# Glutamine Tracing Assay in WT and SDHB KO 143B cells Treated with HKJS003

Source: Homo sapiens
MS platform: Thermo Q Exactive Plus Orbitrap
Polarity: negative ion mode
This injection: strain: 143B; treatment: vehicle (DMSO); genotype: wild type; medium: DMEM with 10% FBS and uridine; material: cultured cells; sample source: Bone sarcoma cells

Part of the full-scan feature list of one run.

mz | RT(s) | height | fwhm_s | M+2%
138.066 | 316 | 6.2e5 | 29 | -
213.089 | 316 | 6.0e5 | 17 | -
210.078 | 316 | 5.8e5 | 32 | -
161.046 | 316 | 5.2e5 | 32 | -
225.089 | 316 | 5.2e5 | 7 | 13
108.039 | 316 | 4.4e5 | 30 | -
96.056 | 316 | 4.3e5 | 16 | -
134.046 | 317 | 6.2e5 | 17 | -
80.964 | 319 | 7.3e5 | 148 | -
89.023 | 320 | 1.5e8 | 7 | -
87.008 | 320 | 9.8e5 | 26 | -
221.012 | 322 | 7.4e5 | 3 | -
134.046 | 322 | 5.5e5 | 9 | -
90.026 | 323 | 3.7e6 | 9 | -
82.029 | 323 | 1.5e6 | 27 | -
146.965 | 323 | 9.5e5 | 16 | -
99.019 | 323 | 6.9e5 | 30 | -
125.035 | 323 | 5.6e5 | 17 | -
130.086 | 325 | 2.5e7 | 34 | -
107.035 | 325 | 9.9e6 | 32 | -
132.056 | 325 | 4.9e6 | 7 | -
109.040 | 325 | 4.4e6 | 13 | -
83.024 | 325 | 4.2e6 | 14 | -
131.035 | 325 | 2.7e6 | 16 | -
91.029 | 325 | 2.2e6 | 30 | -
148.051 | 325 | 2.0e6 | 16 | -
157.051 | 325 | 1.9e6 | 32 | -
171.067 | 325 | 1.9e6 | 17 | -
120.056 | 325 | 1.8e6 | 10 | -
134.035 | 325 | 1.8e6 | 32 | 4
121.051 | 325 | 1.5e6 | 14 | -
163.062 | 325 | 1.5e6 | 16 | -
105.045 | 325 | 1.5e6 | 23 | -
136.051 | 325 | 1.4e6 | 17 | -
159.067 | 325 | 1.4e6 | 17 | -
122.035 | 325 | 1.3e6 | 17 | -
186.078 | 325 | 1.3e6 | 30 | -
150.066 | 325 | 1.2e6 | 32 | -
147.067 | 325 | 1.1e6 | 17 | -
175.062 | 325 | 9.8e5 | 16 | -
162.066 | 325 | 9.3e5 | 16 | -
90.008 | 325 | 8.9e5 | 17 | -
144.056 | 325 | 8.3e5 | 16 | -
172.062 | 325 | 8.3e5 | 17 | -
189.078 | 325 | 7.9e5 | 32 | -
198.078 | 325 | 7.5e5 | 32 | -
177.077 | 325 | 7.5e5 | 17 | -
187.062 | 325 | 7.4e5 | 16 | -
108.019 | 325 | 7.2e5 | 29 | -
93.008 | 325 | 7.1e5 | 16 | -
81.045 | 325 | 7.0e5 | 32 | -
202.073 | 325 | 6.9e5 | 16 | -
149.046 | 325 | 6.9e5 | 16 | -
95.024 | 325 | 6.9e5 | 14 | -
146.071 | 325 | 6.8e5 | 17 | -
173.083 | 325 | 6.6e5 | 17 | -
173.046 | 325 | 6.5e5 | 16 | -
121.040 | 325 | 6.3e5 | 32 | -
160.051 | 325 | 6.2e5 | 17 | -
146.035 | 325 | 5.8e5 | 16 | -
216.089 | 325 | 5.6e5 | 17 | -
119.024 | 325 | 5.3e5 | 17 | -
137.035 | 325 | 5.3e5 | 32 | -
184.062 | 325 | 4.8e5 | 32 | -
158.046 | 325 | 4.8e5 | 17 | -
152.046 | 325 | 4.6e5 | 14 | -
133.040 | 325 | 4.5e5 | 17 | -
185.083 | 325 | 4.5e5 | 17 | -
94.003 | 325 | 4.3e5 | 26 | -
214.073 | 325 | 4.3e5 | 11 | -
201.078 | 325 | 4.3e5 | 17 | -
82.029 | 328 | 9.6e5 | 4 | -
143.107 | 328 | 9.5e5 | 22 | -
143.107 | 332 | 9.8e5 | 7 | -
89.023 | 333 | 3.0e7 | 9 | -
82.029 | 333 | 1.0e6 | 7 | -
224.094 | 336 | 5.6e6 | 18 | 1
157.123 | 338 | 3.8e6 | 164 | -
128.034 | 339 | 8.6e6 | 20 | 1
133.045 | 339 | 7.8e5 | 17 | -
134.048 | 340 | 1.8e7 | 16 | -
133.051 | 342 | 1.6e6 | 20 | -
106.040 | 343 | 1.2e7 | 13 | -
131.083 | 343 | 4.2e6 | 17 | -
109.040 | 343 | 2.4e6 | 9 | -
115.039 | 343 | 7.5e5 | 78 | -
101.060 | 343 | 5.1e5 | 107 | -
89.023 | 345 | 1.3e7 | 10 | -
143.107 | 348 | 1.1e6 | 114 | -
148.043 | 349 | 5.7e6 | 13 | 5
136.051 | 349 | 7.0e5 | 14 | -
203.082 | 352 | 3.6e6 | 16 | -
194.083 | 352 | 9.6e5 | 14 | -
146.045 | 359 | 3.5e6 | 17 | -
76.969 | 366 | 6.2e5 | 49 | -
166.054 | 368 | 1.1e6 | 30 | -
136.051 | 368 | 7.1e5 | 14 | -
106.040 | 371 | 1.0e7 | 9 | -
136.051 | 372 | 5.5e5 | 6 | -
89.023 | 377 | 7.2e6 | 17 | -
166.053 | 377 | 1.1e6 | 62 | -
243.062 | 379 | 6.1e5 | 14 | 2
106.040 | 381 | 9.2e6 | 10 | -
135.970 | 384 | 8.6e5 | 74 | -
151.025 | 385 | 2.4e6 | 16 | -
116.071 | 392 | 1.5e7 | 16 | -
117.068 | 392 | 1.1e6 | 14 | -
149.046 | 394 | 4.5e5 | 24 | -
106.040 | 395 | 1.4e7 | 19 | -
107.035 | 395 | 6.8e6 | 26 | -
94.979 | 395 | 4.2e6 | 134 | -
145.051 | 395 | 3.2e6 | 24 | 2
131.035 | 395 | 2.0e6 | 17 | -
148.051 | 395 | 1.3e6 | 26 | -
157.051 | 395 | 1.2e6 | 27 | -
118.040 | 395 | 1.2e6 | 16 | -
122.035 | 395 | 1.2e6 | 24 | -
130.040 | 395 | 1.2e6 | 27 | -
171.067 | 395 | 1.1e6 | 29 | -
121.051 | 395 | 1.1e6 | 36 | -
136.051 | 395 | 9.5e5 | 16 | -
159.067 | 395 | 9.4e5 | 29 | -
115.039 | 395 | 8.5e5 | 17 | -
90.008 | 395 | 8.1e5 | 26 | -
175.062 | 395 | 6.8e5 | 26 | -
189.078 | 395 | 6.1e5 | 36 | -
93.008 | 395 | 6.0e5 | 16 | -
108.019 | 395 | 5.3e5 | 19 | -
172.062 | 395 | 5.2e5 | 19 | -
198.078 | 395 | 5.1e5 | 30 | -
144.056 | 395 | 4.8e5 | 24 | -
101.060 | 395 | 4.6e5 | 26 | -
202.073 | 395 | 4.4e5 | 29 | -
177.077 | 395 | 4.3e5 | 17 | -
89.023 | 398 | 4.9e6 | 19 | -
115.039 | 404 | 7.6e5 | 9 | -
136.051 | 404 | 5.9e5 | 9 | -
101.060 | 407 | 4.6e5 | 14 | -
114.055 | 408 | 3.8e6 | 14 | 2
120.069 | 408 | 1.5e6 | 13 | -
119.072 | 408 | 1.4e6 | 14 | -
115.052 | 408 | 4.7e5 | 14 | 13
265.044 | 410 | 8.3e5 | 14 | -
180.066 | 411 | 1.9e7 | 14 | 1
383.123 | 411 | 2.9e6 | 12 | 3
115.039 | 411 | 8.4e5 | 17 | -
354.032 | 411 | 1.0e6 | 13 | 7
202.048 | 413 | 1.1e6 | 23 | -
89.023 | 417 | 4.6e6 | 6 | -
172.957 | 420 | 1.1e6 | 81 | -
109.040 | 423 | 2.8e6 | 10 | -
145.051 | 423 | 2.4e6 | 9 | 3
131.035 | 423 | 1.7e6 | 10 | -
118.040 | 423 | 1.1e6 | 10 | -
171.067 | 423 | 1.1e6 | 10 | -
92.024 | 423 | 1.0e6 | 9 | -
134.035 | 423 | 1.0e6 | 10 | -
120.056 | 423 | 9.7e5 | 10 | -
122.035 | 423 | 9.3e5 | 10 | -
136.051 | 423 | 8.7e5 | 7 | -
163.062 | 423 | 8.7e5 | 10 | 6
159.067 | 423 | 8.0e5 | 10 | -
147.067 | 423 | 6.7e5 | 10 | -
107.024 | 423 | 6.2e5 | 9 | -
108.019 | 423 | 4.5e5 | 7 | -
129.055 | 427 | 5.9e5 | 199 | -
76.969 | 428 | 6.5e5 | 22 | -
135.029 | 431 | 4.1e6 | 17 | -
115.039 | 433 | 8.3e5 | 39 | -
323.079 | 435 | 4.7e5 | 10 | 2
367.105 | 436 | 1.0e6 | 13 | 4
197.807 | 439 | 1.1e6 | 13 | -
91.029 | 439 | 9.0e5 | 9 | -
195.810 | 439 | 8.2e5 | 13 | -
199.804 | 439 | 5.8e5 | 12 | -
179.055 | 440 | 1.2e6 | 16 | -
215.032 | 441 | 1.8e7 | 13 | 34
167.020 | 441 | 5.6e6 | 10 | -
131.035 | 441 | 1.4e6 | 9 | -
136.051 | 441 | 7.7e5 | 6 | -
80.916 | 441 | 6.9e5 | 16 | -
134.894 | 443 | 7.0e5 | 22 | -
78.918 | 443 | 5.6e5 | 17 | -
319.007 | 443 | 9.0e5 | 9 | 37
283.030 | 444 | 1.9e6 | 10 | 3
94.924 | 444 | 1.8e6 | 12 | -
361.008 | 444 | 6.3e5 | 7 | 7
282.034 | 444 | 4.5e5 | 10 | -
208.934 | 446 | 3.4e6 | 13 | -
162.842 | 446 | 2.0e6 | 23 | -
164.839 | 446 | 1.9e6 | 23 | -
210.931 | 446 | 1.3e6 | 12 | -
166.834 | 446 | 8.2e5 | 23 | -
245.043 | 446 | 2.4e6 | 10 | -
155.910 | 447 | 5.1e5 | 22 | -
330.919 | 447 | 7.6e5 | 20 | 45
157.036 | 449 | 2.2e6 | 13 | -
91.029 | 449 | 4.4e5 | 7 | -
312.909 | 450 | 9.4e5 | 20 | 42
289.070 | 450 | 7.7e5 | 10 | 33
258.921 | 450 | 6.3e5 | 19 | -
130.888 | 452 | 3.9e6 | 16 | -
94.924 | 452 | 2.1e6 | 14 | -
284.049 | 452 | 5.4e5 | 16 | -
418.113 | 452 | 4.7e5 | 16 | 32
217.048 | 453 | 8.4e6 | 17 | 34
96.969 | 453 | 6.5e6 | 13 | -
89.023 | 453 | 5.3e6 | 30 | -
285.046 | 453 | 2.1e6 | 15 | 3
181.071 | 453 | 1.9e6 | 17 | -
207.068 | 454 | 4.7e5 | 16 | -
165.040 | 456 | 4.8e5 | 16 | -
246.057 | 457 | 5.3e5 | 19 | -
96.969 | 459 | 7.1e6 | 12 | 1
198.954 | 459 | 1.1e6 | 17 | -
89.023 | 460 | 6.8e6 | 7 | -
128.891 | 460 | 3.7e6 | 19 | -
92.927 | 460 | 2.9e6 | 22 | -
132.885 | 460 | 1.6e6 | 19 | -
130.086 | 460 | 6.9e5 | 7 | -
112.984 | 460 | 6.0e5 | 42 | -
172.957 | 460 | 5.4e5 | 22 | -
131.889 | 460 | 5.4e5 | 17 | -
98.966 | 462 | 2.7e6 | 23 | -
163.839 | 462 | 2.3e6 | 26 | -
165.837 | 462 | 2.2e6 | 26 | -
286.912 | 462 | 1.3e6 | 20 | -
232.925 | 462 | 1.3e6 | 20 | -
167.833 | 462 | 7.1e5 | 26 | -
288.909 | 462 | 6.5e5 | 20 | -
280.104 | 462 | 6.4e5 | 8 | -
290.089 | 462 | 4.6e5 | 10 | -
319.007 | 462 | 1.4e6 | 6 | 30
283.030 | 462 | 1.3e6 | 6 | 3
361.008 | 462 | 5.9e5 | 6 | 8
308.099 | 463 | 1.1e6 | 7 | 3
162.838 | 463 | 9.5e5 | 32 | -
275.054 | 463 | 8.8e5 | 10 | 33
160.841 | 463 | 8.6e5 | 32 | -
215.032 | 465 | 5.5e7 | 10 | 36
89.023 | 465 | 8.1e6 | 19 | -
134.894 | 465 | 6.7e5 | 13 | -
129.055 | 469 | 7.2e5 | 87 | -
131.035 | 469 | 6.8e5 | 10 | -
101.023 | 469 | 6.8e5 | 10 | -
176.009 | 469 | 6.7e5 | 9 | -
259.091 | 472 | 1.5e6 | 7 | -
118.050 | 473 | 3.0e7 | 11 | -
74.023 | 473 | 1.4e6 | 14 | -
115.039 | 473 | 9.6e5 | 17 | -
306.100 | 473 | 8.0e5 | 10 | -
298.115 | 475 | 9.7e6 | 13 | 2
195.050 | 475 | 2.4e6 | 13 | -
242.052 | 475 | 1.1e6 | 20 | -
109.040 | 476 | 2.0e6 | 14 | -
131.035 | 476 | 1.3e6 | 9 | -
91.029 | 476 | 9.8e5 | 6 | -
120.056 | 476 | 7.1e5 | 7 | -
159.067 | 476 | 6.4e5 | 10 | -
547.170 | 476 | 6.0e5 | 17 | -
375.154 | 476 | 4.4e5 | 9 | 3
157.123 | 479 | 3.7e6 | 14 | -
94.979 | 480 | 3.5e6 | 29 | -
119.034 | 480 | 5.0e5 | 26 | -
91.029 | 480 | 5.0e5 | 6 | -
143.034 | 480 | 4.4e5 | 28 | -
130.050 | 482 | 8.5e5 | 11 | -
310.115 | 482 | 4.9e5 | 7 | -
171.006 | 483 | 1.4e7 | 13 | 1
367.105 | 483 | 1.1e7 | 21 | -
154.061 | 483 | 4.8e6 | 14 | 2
366.109 | 483 | 2.8e6 | 21 | -
197.021 | 483 | 2.7e6 | 13 | -
179.055 | 483 | 2.3e6 | 24 | -
328.117 | 483 | 5.9e5 | 12 | -
85.028 | 483 | 5.2e5 | 31 | -
130.061 | 483 | 4.9e5 | 10 | -
318.096 | 483 | 7.4e6 | 10 | 2
242.080 | 483 | 3.6e6 | 11 | -
256.096 | 483 | 3.4e6 | 10 | -
292.073 | 483 | 9.6e5 | 12 | 31
226.048 | 483 | 6.4e5 | 11 | -
88.039 | 485 | 4.4e6 | 11 | -
302.101 | 485 | 3.9e6 | 13 | 3
113.023 | 485 | 1.6e6 | 26 | -
78.958 | 485 | 8.1e5 | 10 | -
161.045 | 485 | 7.9e5 | 41 | -
428.109 | 485 | 4.4e5 | 9 | -
109.039 | 486 | 2.5e6 | 4 | -
89.036 | 486 | 1.7e6 | 13 | -
115.039 | 486 | 1.1e6 | 28 | -
71.012 | 486 | 1.0e6 | 20 | -
147.067 | 486 | 5.8e5 | 11 | -
160.051 | 486 | 4.3e5 | 11 | -
106.040 | 487 | 1.1e7 | 11 | -
107.035 | 487 | 4.9e6 | 11 | -
145.051 | 487 | 2.3e6 | 11 | -
83.024 | 487 | 2.0e6 | 10 | -
130.086 | 487 | 1.8e6 | 27 | -
131.035 | 487 | 1.6e6 | 10 | -
91.029 | 487 | 1.1e6 | 6 | -
122.035 | 487 | 1.1e6 | 11 | -
157.051 | 487 | 1.1e6 | 11 | -
134.035 | 487 | 1.0e6 | 11 | -
118.040 | 487 | 1.0e6 | 11 | -
171.067 | 487 | 9.8e5 | 11 | -
92.024 | 487 | 9.2e5 | 11 | -
163.062 | 487 | 8.8e5 | 11 | -
136.051 | 487 | 8.7e5 | 11 | -
120.056 | 487 | 8.7e5 | 11 | -
90.008 | 487 | 7.4e5 | 10 | -
105.045 | 487 | 6.9e5 | 11 | -
82.028 | 487 | 6.7e5 | 16 | -
107.024 | 487 | 6.5e5 | 10 | -
87.007 | 487 | 5.7e5 | 44 | -
121.028 | 487 | 5.5e5 | 51 | -
124.051 | 487 | 5.3e5 | 10 | -
93.008 | 487 | 5.3e5 | 10 | -
172.062 | 487 | 5.1e5 | 10 | -
189.077 | 487 | 4.8e5 | 14 | -
144.056 | 487 | 4.8e5 | 11 | -
110.035 | 487 | 4.8e5 | 11 | -
173.046 | 487 | 4.4e5 | 10 | -
81.044 | 487 | 4.4e5 | 30 | -
108.019 | 487 | 4.4e5 | 10 | -
177.077 | 487 | 4.4e5 | 8 | -
332.136 | 489 | 6.4e6 | 12 | 2
409.176 | 489 | 2.2e6 | 8 | 3
381.111 | 489 | 1.3e6 | 7 | -
157.122 | 490 | 3.7e6 | 11 | -
126.002 | 490 | 2.4e6 | 6 | -
314.126 | 490 | 1.3e6 | 10 | -
107.078 | 490 | 6.0e5 | 7 | -
231.098 | 490 | 5.6e5 | 13 | -
89.023 | 492 | 5.9e6 | 7 | -
94.979 | 492 | 3.6e6 | 4 | -
91.029 | 492 | 1.0e6 | 10 | -
143.107 | 492 | 9.9e5 | 16 | -
149.046 | 492 | 4.7e5 | 10 | -
439.141 | 493 | 7.3e5 | 8 | 3
152.084 | 493 | 4.5e5 | 13 | -
223.083 | 494 | 9.8e5 | 11 | -
271.004 | 494 | 9.0e5 | 16 | -
224.081 | 494 | 8.5e5 | 11 | -
150.065 | 494 | 7.8e5 | 20 | -
218.067 | 494 | 6.8e5 | 11 | -
152.072 | 496 | 2.5e8 | 8 | -
124.006 | 496 | 8.0e7 | 14 | 5
145.061 | 496 | 8.0e6 | 14 | -
151.075 | 496 | 3.5e6 | 16 | 9
79.956 | 496 | 1.6e6 | 13 | -
107.078 | 496 | 1.2e6 | 11 | -
249.022 | 496 | 8.9e5 | 10 | -
305.153 | 496 | 8.5e5 | 12 | -
116.050 | 496 | 6.7e5 | 16 | -
125.006 | 496 | 6.4e5 | 11 | -
465.137 | 496 | 5.8e5 | 9 | -
168.042 | 496 | 4.5e5 | 11 | -
134.061 | 497 | 1.5e7 | 14 | -
151.069 | 497 | 1.1e7 | 14 | -
143.107 | 497 | 1.2e6 | 17 | -
132.045 | 497 | 1.1e6 | 14 | -
133.058 | 497 | 7.7e5 | 10 | -
127.050 | 497 | 6.9e5 | 18 | -
436.113 | 497 | 6.4e5 | 14 | -
134.048 | 499 | 1.4e7 | 17 | -
157.122 | 499 | 3.9e6 | 28 | -
152.067 | 499 | 1.6e6 | 11 | -
152.012 | 499 | 5.3e5 | 11 | -
540.055 | 499 | 2.7e6 | 13 | 5
662.103 | 500 | 2.8e6 | 12 | -
130.086 | 500 | 2.2e6 | 13 | -
174.054 | 500 | 1.1e6 | 21 | -
133.045 | 500 | 7.1e5 | 14 | -
152.057 | 500 | 4.6e5 | 7 | -
107.035 | 502 | 5.8e6 | 13 | -
109.040 | 502 | 2.1e6 | 7 | -
131.035 | 502 | 1.5e6 | 7 | -
327.135 | 502 | 1.5e6 | 21 | -
121.051 | 502 | 1.1e6 | 8 | -
136.050 | 502 | 7.9e5 | 8 | -
121.040 | 502 | 6.6e5 | 27 | -
162.066 | 502 | 5.3e5 | 26 | -
231.062 | 503 | 1.4e6 | 13 | 14
299.070 | 503 | 8.4e5 | 17 | -
188.056 | 504 | 2.8e7 | 13 | 5
193.073 | 504 | 2.6e7 | 14 | 2
194.070 | 504 | 2.0e7 | 13 | 2
189.053 | 504 | 9.0e6 | 14 | 12
191.066 | 504 | 5.0e6 | 14 | -
192.069 | 504 | 1.4e6 | 14 | -
144.066 | 504 | 9.0e5 | 14 | -
148.079 | 504 | 7.1e5 | 14 | -
170.045 | 504 | 6.8e5 | 13 | -
176.059 | 504 | 4.3e5 | 13 | -
192.063 | 506 | 3.7e6 | 13 | -
149.076 | 506 | 5.7e5 | 14 | -
175.062 | 507 | 1.1e6 | 16 | -
91.029 | 507 | 8.6e5 | 6 | -
82.029 | 507 | 6.4e5 | 18 | -
